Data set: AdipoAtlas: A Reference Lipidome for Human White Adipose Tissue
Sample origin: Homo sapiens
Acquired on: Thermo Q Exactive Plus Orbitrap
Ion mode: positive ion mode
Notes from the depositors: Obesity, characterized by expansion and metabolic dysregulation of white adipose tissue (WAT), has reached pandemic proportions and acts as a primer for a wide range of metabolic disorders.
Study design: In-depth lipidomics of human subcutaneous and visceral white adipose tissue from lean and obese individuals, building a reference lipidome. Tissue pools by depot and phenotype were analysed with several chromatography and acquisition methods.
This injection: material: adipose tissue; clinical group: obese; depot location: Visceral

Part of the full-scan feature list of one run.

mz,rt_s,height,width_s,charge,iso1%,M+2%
144.982,2781,2.4e7,12,-,-,-
141.000,2781,9.1e6,2,-,-,-
103.956,2783,6.2e6,7,-,-,-
149.023,2785,3.5e6,5,-,-,-
105.954,2787,2.9e6,3,-,-,-
212.074,2787,2.4e6,10,-,-,-
145.017,2787,2.7e6,21,-,-,-
214.084,2787,2.5e6,7,-,-,-
100.076,2788,4.5e6,8,-,-,-
214.085,2788,3.5e6,13,-,-,-
159.030,2788,2.1e6,9,1,4,-
144.982,2790,2.6e7,11,-,-,-
105.954,2790,3.1e6,3,-,-,-
144.982,2791,2.4e7,2,-,-,-
103.956,2791,6.3e6,4,-,-,-
105.954,2792,3.0e6,3,-,-,-
149.023,2792,3.3e6,6,-,-,-
177.055,2793,2.3e6,11,-,-,-
103.956,2794,6.7e6,9,-,-,-
164.013,2795,3.3e6,26,-,-,-
145.017,2795,2.4e6,9,-,-,-
146.980,2796,1.2e7,8,1,5,-
158.027,2797,2.9e7,3,-,-,-
105.954,2797,2.9e6,5,-,-,-
212.074,2797,2.3e6,24,-,-,-
100.076,2798,4.1e6,5,-,-,-
149.023,2798,3.3e6,7,-,-,-
199.189,2798,2.3e6,9,-,-,-
144.982,2800,2.4e7,4,-,-,-
149.023,2800,3.5e6,6,-,-,-
214.084,2802,2.7e6,13,-,-,-
177.055,2802,2.2e6,3,-,-,-
146.980,2802,1.2e7,17,1,5,-
103.956,2803,6.8e6,5,-,-,-
105.954,2803,3.0e6,9,-,-,-
158.027,2803,3.0e7,7,-,-,-
141.000,2803,8.9e6,18,-,-,-
198.185,2804,1.6e7,144,-,-,-
149.023,2806,3.4e6,8,-,-,-
177.055,2806,2.4e6,6,-,-,-
103.956,2808,6.8e6,3,-,-,-
100.076,2808,4.2e6,5,-,-,-
199.189,2808,2.2e6,10,-,-,-
141.000,2810,8.8e6,8,-,-,-
105.954,2810,3.0e6,3,-,-,-
177.055,2810,2.1e6,2,-,-,-
177.055,2812,2.3e6,4,-,-,-
144.982,2813,2.4e7,4,-,-,-
100.076,2813,3.8e6,4,-,-,-
214.084,2813,2.6e6,16,-,-,-
144.982,2816,2.5e7,6,-,-,-
214.095,2817,2.9e6,84,-,-,-
338.342,2817,6.2e6,1323,-,-,-
149.023,2817,3.4e6,9,-,-,-
141.001,2818,8.4e6,2,-,-,-
158.027,2819,2.9e7,4,-,-,-
105.954,2819,3.1e6,9,-,-,-
144.982,2820,2.5e7,4,1,5,-
141.000,2820,9.0e6,8,-,-,-
100.076,2820,4.3e6,2,-,-,-
252.046,2821,2.7e6,1069,-,-,-
158.027,2821,3.0e7,3,-,-,-
146.980,2821,1.2e7,29,-,-,-
177.055,2821,2.1e6,17,-,-,-
100.076,2822,4.1e6,4,-,-,-
214.084,2824,2.5e6,10,-,-,-
145.017,2825,2.5e6,53,-,-,-
125.986,2826,2.1e6,32,-,-,-
158.027,2826,3.0e7,7,1,7,5
141.000,2826,8.5e6,2,-,-,-
144.982,2828,2.6e7,13,1,5,-
214.094,2828,2.4e6,6,-,-,-
141.000,2831,8.8e6,4,-,-,-
149.023,2831,3.4e6,3,-,-,-
214.084,2831,2.7e6,17,-,-,-
199.189,2831,2.3e6,19,-,-,-
158.027,2833,2.7e7,2,1,7,-
105.954,2833,2.8e6,2,1,4,-
144.982,2834,1.9e7,4,-,-,-
149.023,2834,3.4e6,3,-,-,-
177.055,2834,2.2e6,11,-,-,-
158.027,2835,2.9e7,5,-,-,-
212.074,2837,2.6e6,46,-,-,-
144.982,2838,2.4e7,2,-,-,-
199.189,2838,2.2e6,2,1,7,-
158.027,2839,2.9e7,2,-,-,-
236.072,2840,6.3e6,1168,1,13,-
103.956,2841,7.2e6,5,-,-,-
105.954,2841,3.1e6,9,-,-,-
164.013,2843,3.6e6,24,-,-,-
149.023,2844,3.4e6,4,-,-,-
100.076,2845,4.5e6,21,-,-,-
141.000,2845,8.7e6,6,-,-,-
214.095,2845,2.4e6,10,-,-,-
103.956,2847,6.8e6,8,-,-,-
177.055,2847,2.4e6,13,-,-,-
144.982,2847,2.6e7,7,-,-,-
100.076,2848,4.5e6,4,-,-,-
214.084,2848,2.5e6,8,-,-,-
149.023,2849,3.5e6,6,-,-,-
105.954,2849,2.7e6,2,-,-,-
100.076,2850,4.3e6,2,-,-,-
149.023,2850,3.5e6,7,-,-,-
105.954,2852,3.3e6,6,-,-,-
216.085,2852,1.7e7,52,-,-,-
103.956,2852,6.8e6,3,-,-,-
406.329,2852,3.3e6,1070,-,-,-
214.084,2852,2.8e6,11,-,-,-
158.027,2853,3.0e7,11,1,6,-
141.000,2853,9.0e6,11,-,-,-
215.089,2853,3.0e6,115,-,-,-
100.076,2853,4.1e6,5,-,-,-
164.013,2854,3.2e6,13,-,-,-
149.024,2856,2.9e6,3,-,-,-
214.095,2858,2.9e6,29,-,-,-
144.982,2859,2.7e7,10,-,-,-
103.956,2859,6.8e6,8,-,-,-
146.980,2859,1.2e7,9,1,5,-
149.023,2859,3.3e6,3,-,-,-
144.982,2862,2.4e7,5,-,-,-
149.023,2862,3.5e6,5,-,-,-
214.084,2862,2.8e6,13,-,-,-
177.055,2862,2.2e6,4,-,-,-
125.986,2862,2.0e6,23,-,-,-
100.076,2862,4.4e6,11,-,-,-
164.013,2863,3.3e6,17,-,-,-
177.055,2865,2.2e6,15,-,-,-
159.030,2865,2.2e6,6,-,-,-
212.074,2866,2.4e6,6,-,-,-
103.132,2867,8.1e6,3,-,-,-
158.027,2867,3.0e7,8,1,5,-
149.023,2867,3.3e6,7,-,-,-
141.000,2868,8.9e6,9,-,-,-
100.076,2868,4.4e6,14,-,-,-
103.956,2869,6.8e6,9,-,-,-
125.986,2870,2.0e6,21,-,-,-
105.954,2870,3.2e6,6,-,-,-
158.027,2871,3.0e7,4,-,-,-
105.954,2872,3.2e6,6,-,-,-
149.023,2873,3.3e6,2,-,-,-
214.084,2873,3.0e6,20,-,-,-
212.074,2875,2.2e6,8,-,-,-
149.023,2876,3.4e6,8,-,-,-
164.013,2876,2.9e6,4,-,-,-
103.956,2878,6.7e6,6,-,-,-
146.980,2878,1.2e7,11,-,-,-
100.076,2878,4.3e6,5,-,-,-
144.982,2879,2.5e7,5,-,-,-
164.013,2879,3.6e6,2,-,-,-
144.982,2880,2.6e7,24,-,-,-
212.074,2882,2.4e6,27,-,-,-
158.027,2882,2.8e7,3,-,-,-
103.956,2883,6.8e6,3,-,-,-
141.000,2884,8.9e6,14,1,10,-
100.076,2884,4.2e6,3,-,-,-
149.023,2885,3.5e6,10,-,-,-
105.954,2885,3.3e6,4,-,-,-
100.076,2886,4.1e6,3,-,-,-
158.027,2887,2.7e7,4,-,-,-
100.076,2889,4.3e6,3,-,-,-
214.095,2889,3.0e6,44,-,-,-
105.954,2889,2.9e6,6,-,-,-
177.055,2889,2.2e6,16,-,-,-
103.956,2890,6.7e6,7,-,-,-
146.980,2891,1.2e7,4,-,-,-
164.013,2891,2.9e6,9,-,-,-
214.085,2892,2.6e6,13,-,-,-
158.027,2892,3.0e7,4,-,-,-
199.189,2892,2.2e6,10,-,-,-
105.954,2893,3.5e6,15,-,-,-
146.980,2893,1.2e7,5,-,-,-
103.956,2893,7.0e6,11,-,-,-
149.023,2893,3.8e6,2,-,-,-
149.023,2895,3.4e6,2,-,-,-
100.076,2895,4.3e6,10,-,-,-
144.982,2896,2.5e7,5,-,-,-
158.027,2896,2.9e7,6,1,7,5
149.023,2897,3.3e6,3,-,-,-
198.185,2898,1.6e7,60,-,-,-
214.085,2898,2.6e6,10,-,-,-
103.132,2899,8.5e6,3,-,-,-
164.013,2899,3.5e6,9,-,-,-
159.011,2899,2.4e6,22,-,-,-
149.023,2900,3.5e6,3,-,-,-
144.982,2900,2.6e7,5,-,-,-
149.023,2901,3.3e6,4,-,-,-
103.956,2902,6.4e6,2,-,-,-
199.189,2902,2.2e6,9,1,7,-
177.055,2902,2.2e6,10,-,-,-
141.000,2902,9.0e6,14,-,-,-
159.030,2903,2.1e6,6,-,-,-
146.980,2904,1.2e7,5,-,-,-
149.023,2904,3.2e6,6,-,-,-
100.076,2904,4.4e6,10,-,-,-
158.027,2905,3.0e7,7,-,-,-
216.085,2905,1.7e7,43,-,-,-
103.956,2905,6.7e6,6,-,-,-
199.189,2905,2.2e6,16,-,-,-
212.074,2906,2.4e6,157,-,-,-
145.017,2906,2.3e6,5,-,-,-
